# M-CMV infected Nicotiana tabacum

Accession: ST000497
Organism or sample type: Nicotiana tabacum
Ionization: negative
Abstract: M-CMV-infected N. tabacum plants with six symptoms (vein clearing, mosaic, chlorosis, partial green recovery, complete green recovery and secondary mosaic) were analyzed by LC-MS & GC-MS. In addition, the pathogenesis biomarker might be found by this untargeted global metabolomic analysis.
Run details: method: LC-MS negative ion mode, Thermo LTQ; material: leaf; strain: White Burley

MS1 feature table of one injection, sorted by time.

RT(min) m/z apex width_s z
1.76 187.0 6.0e3 2 -
1.76 372.2 4.1e3 2 -
1.76 403.3 9.7e2 4 -
1.76 425.3 9.2e2 2 -
1.76 314.6 7.2e2 2 -
1.76 435.2 6.8e2 3 -
1.77 385.1 3.0e3 1 -
1.77 337.2 1.1e3 3 -
1.77 230.1 9.9e2 4 -
1.77 290.1 8.0e2 2 -
1.77 264.2 1.2e3 6 -
1.78 515.2 6.9e2 4 -
1.79 233.1 3.5e3 2 1
1.79 346.3 6.8e2 2 -
1.80 263.0 4.2e3 3 -
1.80 306.4 1.6e3 3 -
1.80 335.0 1.1e3 3 -
1.81 317.2 3.9e3 2 -
1.81 343.1 2.4e3 2 1
1.81 258.2 2.4e3 2 -
1.81 318.5 1.9e3 14 -
1.81 371.3 8.8e2 2 -
1.81 291.1 8.7e2 6 -
1.81 347.1 8.4e2 6 -
1.81 314.1 7.9e2 6 -
1.82 361.2 1.0e3 3 -
1.82 287.1 1.9e3 2 -
1.83 88.1 5.0e3 121 -
1.84 429.1 8.7e2 3 -
1.84 473.2 8.2e2 5 -
1.84 296.2 6.7e2 5 -
1.85 387.2 8.2e2 5 -
1.85 379.2 8.0e2 2 -
1.86 236.7 2.0e3 23 -
1.86 132.1 3.5e3 8 -
1.86 381.2 1.9e3 2 -
1.86 196.0 1.2e3 4 -
1.87 254.5 2.6e3 17 -
1.88 329.2 1.7e3 2 -
1.88 311.1 1.4e3 2 1
1.88 286.0 8.0e2 3 -
1.89 232.0 1.9e3 4 -
1.89 505.3 9.9e2 3 -
1.89 344.6 7.9e2 7 -
1.90 405.1 1.5e3 2 -
1.91 433.2 1.9e3 2 1
1.91 403.2 1.7e3 2 1
1.91 257.2 1.1e3 20 -
1.91 230.1 3.1e3 3 -
1.91 254.4 3.1e3 17 -
1.91 229.1 3.0e3 2 -
1.91 244.0 3.0e3 2 -
1.91 385.3 2.2e3 1 -
1.91 279.1 2.1e3 3 -
1.91 342.2 2.0e3 2 1
1.91 383.3 1.9e3 2 -
1.91 142.1 1.9e3 8 -
1.91 345.2 1.8e3 5 1
1.91 382.3 1.8e3 3 -
1.91 233.0 1.5e3 3 -
1.91 509.1 1.5e3 2 1
1.91 539.5 1.5e3 2 -
1.91 249.1 1.4e3 7 -
1.91 315.1 1.4e3 3 -
1.91 540.5 1.3e3 3 -
1.91 218.0 1.2e3 3 -
1.91 234.0 1.1e3 2 -
1.91 386.3 1.0e3 4 -
1.91 538.5 9.2e2 3 -
1.91 246.2 9.2e2 6 -
1.91 452.2 9.1e2 4 -
1.91 398.2 8.8e2 4 -
1.91 400.4 8.4e2 3 -
1.91 397.2 7.9e2 2 -
1.92 358.2 3.3e3 3 -
1.92 231.1 3.1e3 3 -
1.92 240.1 2.1e3 2 -
1.92 242.0 1.8e3 3 -
1.92 228.1 1.7e3 2 -
1.92 289.1 1.4e3 2 1
1.92 359.2 1.3e3 4 -
1.92 215.1 1.1e3 18 -
1.92 274.2 8.8e2 2 -
1.92 396.3 7.0e2 1 -
1.92 381.3 6.8e2 2 -
1.93 307.2 4.6e3 2 1
1.94 270.1 4.1e3 2 1
1.94 247.1 1.6e3 2 -
1.94 235.1 8.9e2 3 -
1.95 258.2 3.5e3 2 -
1.95 222.1 2.7e3 3 -
1.95 236.1 2.2e3 2 -
1.95 275.2 1.2e3 2 -
1.95 369.1 1.0e3 4 -
1.95 245.1 2.4e3 2 -
1.95 260.2 6.7e2 14 -
1.96 403.2 1.3e3 3 -
1.96 208.0 1.1e3 3 -
1.96 551.3 7.1e2 2 -
1.96 918.4 6.8e2 2 -
1.97 243.2 2.4e3 2 -
1.97 82.5 8.1e2 6 -
1.97 544.0 7.7e2 4 1
1.98 265.1 2.7e3 3 -
1.98 515.3 1.4e3 1 -
1.98 424.1 7.9e2 3 -
1.99 327.2 3.8e3 2 1
1.99 266.1 1.8e3 2 -
1.99 331.2 1.8e3 2 -
1.99 335.1 1.1e3 2 -
1.99 419.3 9.9e2 1 -
1.99 194.1 8.2e2 14 -
1.99 111.1 2.3e3 12 -
1.99 236.8 1.8e3 7 -
2.00 329.1 1.2e3 2 -
2.00 317.7 7.1e2 5 -
2.01 278.1 3.9e3 2 -
2.01 222.8 3.3e3 16 -
2.01 504.2 1.9e3 2 -
2.01 399.2 1.3e3 2 -
2.01 400.3 7.0e2 8 -
2.02 160.2 1.1e3 14 -
2.02 448.6 7.1e2 4 -
2.03 481.3 1.8e3 3 1
2.03 401.2 1.5e3 3 -
2.03 353.1 1.0e3 3 -
2.04 295.1 1.3e3 2 -
2.04 403.2 1.1e3 5 -
2.04 359.2 9.5e2 3 -
2.04 436.2 9.2e2 5 -
2.04 275.0 8.3e2 5 -
2.04 441.2 7.3e2 3 1
2.04 251.1 2.4e3 2 1
2.04 345.2 1.1e3 3 -
2.04 511.1 9.8e2 3 1
2.04 358.3 7.0e2 6 -
2.04 388.6 6.8e2 11 -
2.05 277.1 6.9e2 9 -
2.05 319.3 6.8e2 9 -
2.06 286.3 1.4e3 3 -
2.06 288.2 1.1e3 2 -
2.07 382.2 2.4e3 2 1
2.07 247.1 2.2e3 2 -
2.07 504.2 2.0e3 3 1
2.07 236.3 1.7e3 4 -
2.07 407.2 1.5e3 3 1
2.07 373.1 1.1e3 3 -
2.07 292.2 1.0e3 2 -
2.07 410.1 9.0e2 3 -
2.07 453.2 7.7e2 4 -
2.07 365.2 7.2e2 3 -
2.08 454.0 3.5e3 2 1
2.08 406.8 1.1e3 5 -
2.08 387.2 7.3e2 10 -
2.08 499.3 6.8e2 3 -
2.08 449.2 1.7e3 3 1
2.08 156.1 1.3e3 8 -
2.09 411.1 1.9e3 2 1
2.09 294.1 1.1e3 2 -
2.09 224.1 1.1e3 3 -
2.09 347.1 8.1e2 6 -
2.10 132.1 6.0e3 4 -
2.10 338.3 7.9e2 3 -
2.11 544.1 1.2e3 2 1
2.11 140.1 1.0e3 13 -
2.11 648.3 8.4e2 3 -
2.11 296.2 7.4e2 4 -
2.12 289.2 2.7e3 3 -
2.12 506.1 7.1e2 3 -
2.12 405.2 6.8e2 7 -
2.13 182.0 2.5e3 5 -
2.13 315.0 9.7e2 5 -
2.13 337.2 9.6e2 5 -
2.13 344.2 8.5e2 2 -
2.13 285.2 6.9e2 8 -
2.13 442.6 6.7e2 3 -
2.13 221.1 1.6e3 3 -
2.13 267.1 1.5e3 5 -
2.13 592.4 8.6e2 2 -
2.15 401.2 1.6e3 2 -
2.15 272.2 1.2e3 3 -
2.15 259.1 1.2e3 4 -
2.16 188.1 4.0e3 2 -
2.16 246.1 1.8e3 3 -
2.16 349.2 1.2e3 3 -
2.16 367.1 1.1e3 3 -
2.16 857.4 9.2e2 4 -
2.16 939.4 4.8e3 1 -
2.16 455.4 3.4e3 2 -
2.16 292.1 2.9e3 2 -
2.16 835.3 2.4e3 2 -
2.16 248.1 2.4e3 4 -
2.16 456.4 1.8e3 3 -
2.16 623.1 1.6e3 3 -
2.16 621.0 1.1e3 3 -
2.16 331.2 9.8e2 2 -
2.16 879.6 9.2e2 2 1
2.17 647.6 4.9e3 2 -
2.17 664.4 3.8e3 2 1
2.17 253.2 3.2e3 3 -
2.17 414.5 2.8e3 2 -
2.17 623.5 1.3e3 3 -
2.17 307.2 1.1e3 4 -
2.17 279.8 1.0e3 2 -
2.17 309.1 9.7e2 5 -
2.17 262.1 7.9e2 6 -
2.17 429.3 7.5e2 5 -
2.17 859.6 7.4e2 2 -
2.17 291.2 7.1e2 4 -
2.18 438.2 3.4e3 2 -
2.18 308.0 1.6e3 2 -
2.18 646.6 1.5e3 2 -
2.18 265.9 1.5e3 3 -
2.18 856.1 1.4e3 3 -
2.18 446.3 1.2e3 4 -
2.18 855.2 1.2e3 4 -
2.18 271.1 1.2e3 4 -
2.18 293.2 1.1e3 4 -
2.18 240.1 1.1e3 3 -
2.18 220.2 1.0e3 3 -
2.18 321.1 9.7e2 3 -
2.18 478.5 7.1e2 3 -
2.19 453.9 2.9e3 2 1
2.19 302.0 2.2e3 2 -
2.19 412.1 1.5e3 2 1
2.19 258.2 1.3e3 2 -
2.19 451.4 9.5e2 4 -
2.19 278.2 8.6e2 5 -
2.19 434.1 7.9e2 8 -
2.19 303.0 7.8e2 3 -
2.19 405.3 6.9e2 11 -
2.20 231.1 2.1e3 4 -
2.20 396.3 1.1e3 2 -
2.20 251.0 1.5e3 3 -
2.20 237.0 1.3e3 4 -
2.20 335.1 1.1e3 2 -
2.21 288.9 5.5e3 3 1
2.21 386.2 2.8e3 2 -
2.21 245.0 2.7e3 2 -
2.21 612.1 8.7e2 4 -
2.22 423.1 2.9e3 2 1
2.22 542.2 8.5e2 2 -
2.23 403.2 8.1e2 2 -
2.24 411.2 1.8e3 2 -
2.25 286.2 1.0e3 3 -
2.25 265.1 9.1e2 6 -
2.25 365.2 8.1e2 2 -
2.26 178.3 3.2e3 2 -
2.26 239.0 1.0e3 21 -
2.27 389.2 1.8e3 4 -
2.27 417.3 1.8e3 4 1
2.27 416.6 9.1e2 5 -
2.27 823.2 7.6e2 3 -
2.27 409.3 6.9e2 4 -
2.28 251.1 2.4e3 3 1
2.28 557.5 1.3e3 1 -
2.28 206.0 8.9e2 5 -
2.28 461.3 8.6e2 2 -
2.28 360.3 7.5e2 7 -
2.29 390.1 5.8e3 2 1
2.29 737.0 3.2e3 2 -
2.29 350.2 2.3e3 2 -
2.29 431.2 2.3e3 2 -
2.29 759.0 2.0e3 1 1
2.29 414.1 1.7e3 2 -
2.29 277.1 1.4e3 5 -
2.29 270.2 1.0e3 5 -
2.29 536.3 1.0e3 4 -
2.29 363.4 9.3e2 2 -
2.29 670.7 8.5e2 3 -
2.29 315.1 8.4e2 2 -
2.29 406.2 8.2e2 4 -
2.29 467.8 8.2e2 2 -
2.29 404.2 7.5e2 5 -
2.29 407.2 2.4e3 2 1
2.29 428.2 7.1e2 4 -
2.30 337.2 3.8e3 2 1
2.30 336.2 3.5e3 2 -
2.30 218.1 1.6e3 2 -
2.30 591.8 1.5e3 2 -
2.30 731.8 1.4e3 4 -
2.30 388.3 1.3e3 2 -
2.30 268.1 1.1e3 2 -
2.30 593.1 1.1e3 1 1
2.30 670.2 1.1e3 3 -
2.30 680.1 8.7e2 3 -
2.30 421.0 8.0e2 2 -
2.30 491.3 6.8e2 5 -
2.31 254.5 3.4e3 16 -
2.31 160.2 2.3e3 4 -
2.31 385.2 1.7e3 2 -
2.31 321.2 1.2e3 2 -
2.31 194.1 8.9e2 10 -
2.31 399.0 7.7e2 5 1
2.32 402.9 7.3e2 8 -
2.33 455.2 4.0e3 2 1
2.33 393.2 1.7e3 2 1
2.33 343.2 1.1e3 2 -
2.33 237.1 8.0e2 3 -
2.34 585.3 1.2e3 2 -
2.34 361.1 9.8e2 3 -
2.34 388.8 7.4e2 6 -
2.34 111.1 2.4e3 27 -
2.34 289.2 2.2e3 2 -
2.34 417.3 1.7e3 4 -
2.34 265.2 1.7e3 2 -
2.34 272.2 1.1e3 3 -
2.34 333.2 6.9e2 3 -
2.35 417.4 2.1e3 4 1
2.35 359.2 9.4e2 9 -
2.35 342.3 9.0e2 5 -
2.35 529.9 8.7e2 4 1
2.35 416.3 7.2e2 4 -
2.35 462.2 7.0e2 4 -
2.36 349.2 1.5e3 2 -
2.38 458.4 1.3e3 2 -
2.38 406.5 9.6e2 7 -
2.38 412.8 8.5e2 3 -
2.38 377.3 7.6e2 5 -
2.39 390.1 5.1e3 2 1
2.39 431.1 2.1e3 2 1
2.39 429.3 1.5e3 2 -
2.39 414.1 1.4e3 2 -
2.39 736.2 1.3e3 4 -
2.39 366.4 1.1e3 2 -
2.39 471.2 1.0e3 2 -
2.39 356.2 8.2e2 4 -
2.39 404.2 7.6e2 2 -
2.40 367.3 5.9e3 3 -
2.40 737.0 2.8e3 1 1
2.40 419.3 1.3e3 2 -
2.40 467.4 8.0e2 2 -
2.40 781.1 7.6e2 2 -
2.41 323.1 2.7e3 2 1
2.41 635.4 7.1e2 5 -
2.42 320.9 1.1e3 4 -
2.42 331.1 8.7e2 4 -
2.42 292.2 6.7e2 2 -
2.43 232.1 1.1e3 4 -
2.43 382.9 7.9e2 3 -
2.43 500.7 7.0e2 4 -
2.43 264.2 8.2e2 17 -
2.44 469.1 8.3e2 2 -
2.45 486.2 1.7e3 3 1
2.45 433.1 1.3e3 2 -
2.45 244.5 9.0e2 5 -
2.45 446.7 8.8e2 1 -
2.45 317.2 8.0e2 7 -
2.46 363.2 1.1e3 2 -
2.46 819.1 1.1e3 1 1
2.46 307.2 8.2e2 6 -
2.47 298.1 2.0e3 2 -
2.47 420.3 1.2e3 4 -
2.47 581.3 9.6e2 4 -
2.47 311.1 9.2e2 5 -
2.47 344.3 9.1e2 3 -
2.47 341.1 7.4e2 7 -
2.47 319.5 7.1e2 10 -
2.47 421.1 4.8e3 3 1
2.47 306.2 9.0e2 4 -
2.47 537.2 7.6e2 4 -
2.48 86.2 2.3e3 7 -
2.48 235.1 1.4e3 3 -
2.48 393.2 1.3e3 2 -
2.48 509.1 1.1e3 3 -
2.48 453.2 1.0e3 2 -
2.48 533.2 9.1e2 3 -
2.48 285.1 8.6e2 2 -
2.48 327.1 8.4e2 5 -
2.49 397.2 1.2e3 3 -
2.49 314.0 9.2e2 3 -
2.50 375.2 1.6e3 2 -
2.50 259.1 1.4e3 3 1
2.50 323.1 1.3e3 2 -
2.50 373.0 8.6e2 7 -
2.50 496.5 8.5e2 2 -
2.50 515.2 7.1e2 4 -
2.51 349.2 3.5e3 3 1
2.51 417.3 2.7e3 2 1
2.51 430.1 1.7e3 4 -
2.51 416.3 9.6e2 4 -
2.51 358.4 8.0e2 2 -
2.52 206.2 1.2e3 3 -
2.53 521.1 2.9e3 2 -
2.53 423.3 2.1e3 3 1
2.53 388.6 9.2e2 11 -
2.53 322.3 8.8e2 3 -
2.53 465.2 7.1e2 4 -
2.54 356.2 1.2e3 2 -
2.54 682.3 9.6e2 1 -
2.54 425.3 7.1e2 4 -
2.55 279.1 2.0e3 2 -
2.55 236.6 1.9e3 3 -
2.55 564.2 7.9e2 3 -
2.55 316.6 7.7e2 5 -
2.55 439.2 7.5e2 5 -
2.56 344.3 2.7e3 2 -
2.56 419.3 1.2e3 7 -
2.56 224.2 7.5e2 17 -
2.56 261.1 5.3e3 2 1
